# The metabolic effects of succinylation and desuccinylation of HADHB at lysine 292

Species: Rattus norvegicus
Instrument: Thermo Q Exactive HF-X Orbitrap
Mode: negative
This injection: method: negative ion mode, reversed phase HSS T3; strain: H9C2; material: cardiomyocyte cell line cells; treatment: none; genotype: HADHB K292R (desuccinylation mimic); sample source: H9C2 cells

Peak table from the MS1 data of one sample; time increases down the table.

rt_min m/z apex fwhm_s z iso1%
0.24 136.0506 6.0e5 7 - -
0.25 89.9948 1.1e6 6 - -
0.25 92.0105 5.7e5 11 - -
0.25 119.0441 4.0e5 4 - -
0.28 109.0395 1.7e6 11 - -
0.28 88.0030 1.3e6 27 - -
0.29 84.0081 1.0e6 5 - -
0.31 123.0189 3.4e5 10 - -
0.36 96.9777 4.0e5 8 - -
0.38 144.0736 3.8e5 16 - -
0.40 218.9177 3.4e5 24 - -
0.43 109.0395 1.8e6 17 - -
0.43 99.0189 8.1e5 13 - -
0.43 139.0504 3.9e5 11 - -
0.44 91.0027 5.2e5 9 - -
0.44 99.0269 4.1e5 26 - -
0.44 91.0282 3.6e5 23 - -
0.44 119.0436 3.5e5 9 - -
0.44 174.0400 3.4e5 14 - -
0.48 97.0397 8.3e5 14 - -
0.48 90.0186 4.1e5 13 - -
0.49 89.9948 1.1e6 14 - -
0.49 85.0033 9.8e5 18 - -
0.49 92.0105 5.9e5 14 - -
0.49 155.0454 5.4e5 15 - -
0.50 136.0507 5.2e5 8 - -
0.51 85.0283 8.5e5 20 - -
0.54 89.0202 7.6e5 5 - -
0.56 164.8350 7.2e5 5 - -
0.56 140.0454 3.7e5 26 - -
0.56 221.8523 3.7e5 7 - -
0.58 176.9803 4.7e6 4 - -
0.58 238.9795 2.1e6 4 - -
0.58 344.0374 1.3e6 3 - -
0.58 236.9914 1.3e6 3 - -
0.58 231.0356 1.1e6 4 - -
0.58 178.9598 1.1e6 3 - -
0.58 374.9852 1.0e6 4 - -
0.58 152.9355 6.0e5 3 - -
0.58 344.9781 3.7e5 10 - -
